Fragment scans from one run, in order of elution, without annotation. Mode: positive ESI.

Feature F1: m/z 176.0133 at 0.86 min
m/z=55.9348; I=10 | m/z=78.9973; I=3 | m/z=79.0300; I=3 | m/z=84.9595; I=3 | m/z=88.9683; I=10 | m/z=97.0077; I=17 | m/z=105.8749; I=3 | m/z=106.9918; I=41 | m/z=107.9503; I=6 | m/z=114.9716; I=3 | m/z=125.0024; I=100 | m/z=125.9609; I=12 | m/z=126.9556; I=5 | m/z=128.9506; I=42 | m/z=135.9452; I=19 | m/z=146.9612; I=31 | m/z=148.0183; I=6 | m/z=153.9558; I=13 | m/z=158.0027; I=28 | m/z=158.9613; I=8 | m/z=166.0292; I=5 | m/z=176.0130; I=20

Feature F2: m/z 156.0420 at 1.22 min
m/z=52.9851; I=4 | m/z=53.9395; I=7 | m/z=62.0788; I=5 | m/z=67.0545; I=9 | m/z=74.0966; I=8 | m/z=81.9274; I=6 | m/z=109.1010; I=10 | m/z=113.9637; I=12 | m/z=114.0913; I=12 | m/z=123.9649; I=7 | m/z=126.9553; I=10 | m/z=130.0625; I=13 | m/z=131.9741; I=5 | m/z=133.9495; I=9 | m/z=144.9659; I=8 | m/z=156.0420; I=100

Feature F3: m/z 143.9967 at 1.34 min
m/z=56.9652; I=5 | m/z=70.0127; I=5 | m/z=79.0180; I=39 | m/z=84.9597; I=100 | m/z=88.0231; I=18 | m/z=97.0073; I=4 | m/z=102.9701; I=20 | m/z=120.0235; I=13 | m/z=120.9808; I=6 | m/z=122.0191; I=48 | m/z=143.9967; I=3

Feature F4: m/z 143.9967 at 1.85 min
m/z=56.9653; I=7 | m/z=70.0129; I=10 | m/z=79.0179; I=64 | m/z=84.9597; I=100 | m/z=88.0231; I=33 | m/z=97.0077; I=7 | m/z=100.1120; I=4 | m/z=102.0912; I=4 | m/z=102.9702; I=17 | m/z=104.0085; I=3 | m/z=120.0235; I=22 | m/z=120.9809; I=7 | m/z=122.0191; I=76 | m/z=143.9967; I=3

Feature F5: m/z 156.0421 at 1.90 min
m/z=53.9395; I=6 | m/z=72.9374; I=9 | m/z=74.0966; I=11 | m/z=74.9312; I=7 | m/z=95.0852; I=9 | m/z=113.9637; I=20 | m/z=115.9638; I=9 | m/z=126.9551; I=10 | m/z=130.0625; I=12 | m/z=131.9742; I=7 | m/z=156.0418; I=100

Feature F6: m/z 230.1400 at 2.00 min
m/z=124.0870; I=9 | m/z=210.1000; I=7 | m/z=230.1399; I=100

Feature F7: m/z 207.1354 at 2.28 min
m/z=64.0139; I=3 | m/z=67.9658; I=2 | m/z=84.9594; I=4 | m/z=93.0696; I=3 | m/z=98.9620; I=3 | m/z=115.9639; I=100 | m/z=116.9722; I=5 | m/z=123.0804; I=5 | m/z=133.9746; I=34 | m/z=149.0595; I=5 | m/z=149.1326; I=4 | m/z=156.9901; I=4 | m/z=165.9908; I=7 | m/z=184.0008; I=15 | m/z=207.1355; I=45

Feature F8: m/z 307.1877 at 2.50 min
m/z=90.9766; I=6 | m/z=171.0217; I=5 | m/z=307.1873; I=100

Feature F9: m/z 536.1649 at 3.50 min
m/z=73.0471; I=12 | m/z=91.0573; I=25 | m/z=149.0448; I=19 | m/z=167.0554; I=45 | m/z=221.0844; I=3 | m/z=223.0630; I=6 | m/z=225.0430; I=7 | m/z=239.0952; I=9 | m/z=281.0499; I=11 | m/z=283.0310; I=6 | m/z=299.0615; I=100 | m/z=300.0617; I=9 | m/z=344.9765; I=12 | m/z=359.0267; I=6 | m/z=415.0363; I=7 | m/z=503.1062; I=3

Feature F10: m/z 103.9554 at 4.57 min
m/z=58.0655; I=39 | m/z=60.0449; I=31 | m/z=61.0400; I=10 | m/z=62.9294; I=100

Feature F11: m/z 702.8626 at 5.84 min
m/z=90.9765; I=55 | m/z=158.9640; I=68 | m/z=226.9512; I=100 | m/z=309.9247; I=6 | m/z=342.3863; I=6 | m/z=362.9267; I=12 | m/z=484.8658; I=6 | m/z=529.0986; I=5 | m/z=554.1071; I=6 | m/z=627.2050; I=6 | m/z=640.7503; I=7

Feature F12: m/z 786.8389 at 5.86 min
m/z=64.9776; I=41 | m/z=70.9528; I=5 | m/z=90.9764; I=9 | m/z=106.9655; I=5 | m/z=158.9645; I=6 | m/z=170.7883; I=5 | m/z=174.9526; I=100 | m/z=200.9523; I=40 | m/z=242.9400; I=21 | m/z=310.9284; I=37 | m/z=378.9142; I=18 | m/z=446.9035; I=9 | m/z=451.8556; I=6 | m/z=751.4333; I=6

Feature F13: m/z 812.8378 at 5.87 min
m/z=64.9777; I=42 | m/z=90.9766; I=9 | m/z=158.9637; I=6 | m/z=200.9519; I=100 | m/z=226.9509; I=8 | m/z=263.7121; I=3 | m/z=264.9186; I=4 | m/z=292.1782; I=4 | m/z=302.0972; I=3 | m/z=336.9266; I=24 | m/z=404.9156; I=6 | m/z=472.9011; I=4

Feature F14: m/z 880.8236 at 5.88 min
m/z=64.9777; I=32 | m/z=74.0725; I=3 | m/z=90.9768; I=6 | m/z=158.9637; I=8 | m/z=180.9919; I=3 | m/z=198.9365; I=3 | m/z=200.9518; I=100 | m/z=226.9517; I=10 | m/z=336.9262; I=25 | m/z=404.9148; I=6 | m/z=447.5170; I=4 | m/z=472.9030; I=5 | m/z=720.8498; I=4 | m/z=738.6564; I=4

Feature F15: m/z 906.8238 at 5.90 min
m/z=90.9767; I=35 | m/z=158.9639; I=51 | m/z=226.9514; I=100 | m/z=356.0704; I=8 | m/z=362.9262; I=22 | m/z=430.9128; I=9

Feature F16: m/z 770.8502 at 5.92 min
m/z=90.9765; I=59 | m/z=99.8584; I=3 | m/z=158.9638; I=63 | m/z=226.9513; I=100 | m/z=362.9256; I=12 | m/z=370.8914; I=4 | m/z=430.9116; I=5 | m/z=551.8829; I=3

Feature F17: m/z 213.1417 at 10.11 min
m/z=111.0909; I=6 | m/z=129.0477; I=21 | m/z=131.0278; I=8 | m/z=145.0424; I=31 | m/z=179.0998; I=9 | m/z=195.1309; I=23 | m/z=197.1109; I=6 | m/z=213.1416; I=100

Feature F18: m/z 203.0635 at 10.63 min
m/z=54.9859; I=4 | m/z=65.9435; I=4 | m/z=111.9683; I=35 | m/z=129.9787; I=14 | m/z=152.9947; I=5 | m/z=203.0634; I=100

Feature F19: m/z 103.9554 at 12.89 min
m/z=58.0656; I=45 | m/z=60.0445; I=5 | m/z=62.9294; I=100

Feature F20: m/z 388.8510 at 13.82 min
m/z=64.9777; I=6 | m/z=106.9393; I=6 | m/z=184.8887; I=100 | m/z=252.8757; I=32

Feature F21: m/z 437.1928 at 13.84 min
m/z=72.0517; I=7 | m/z=76.9889; I=7 | m/z=90.9762; I=6 | m/z=98.9197; I=7 | m/z=166.1937; I=6 | m/z=437.1873; I=100

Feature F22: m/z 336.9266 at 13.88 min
m/z=64.9777; I=100 | m/z=90.9765; I=3 | m/z=200.9522; I=17

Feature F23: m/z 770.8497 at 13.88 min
m/z=73.8993; I=3 | m/z=90.9765; I=49 | m/z=130.0875; I=3 | m/z=158.9640; I=64 | m/z=226.9512; I=100 | m/z=313.6891; I=3 | m/z=362.9248; I=15 | m/z=372.6541; I=3 | m/z=435.0844; I=3 | m/z=445.4395; I=3

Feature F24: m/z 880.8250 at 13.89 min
m/z=64.9777; I=40 | m/z=90.9765; I=11 | m/z=158.9643; I=8 | m/z=200.9518; I=100 | m/z=226.9508; I=11 | m/z=336.9268; I=24 | m/z=404.9134; I=5 | m/z=427.8508; I=4 | m/z=553.0490; I=4 | m/z=712.2263; I=5 | m/z=778.6234; I=5

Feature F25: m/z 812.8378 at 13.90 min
m/z=64.9776; I=43 | m/z=66.9645; I=4 | m/z=90.9766; I=12 | m/z=93.0610; I=4 | m/z=132.9659; I=5 | m/z=137.0769; I=5 | m/z=158.9638; I=11 | m/z=200.9518; I=100 | m/z=226.9512; I=12 | m/z=336.9250; I=29 | m/z=404.9188; I=6 | m/z=448.0648; I=5 | m/z=543.1907; I=5 | m/z=547.2816; I=6 | m/z=613.3274; I=7 | m/z=790.2098; I=7

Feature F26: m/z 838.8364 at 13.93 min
m/z=82.0965; I=4 | m/z=90.9766; I=33 | m/z=152.1496; I=4 | m/z=158.9637; I=52 | m/z=226.9512; I=100 | m/z=295.0867; I=5 | m/z=362.9255; I=18 | m/z=430.9155; I=6 | m/z=438.4438; I=5 | m/z=461.0607; I=5 | m/z=486.5112; I=5 | m/z=544.1428; I=5 | m/z=576.6788; I=5

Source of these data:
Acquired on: Q Exactive
Method: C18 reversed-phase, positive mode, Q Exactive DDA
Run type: blank
Title: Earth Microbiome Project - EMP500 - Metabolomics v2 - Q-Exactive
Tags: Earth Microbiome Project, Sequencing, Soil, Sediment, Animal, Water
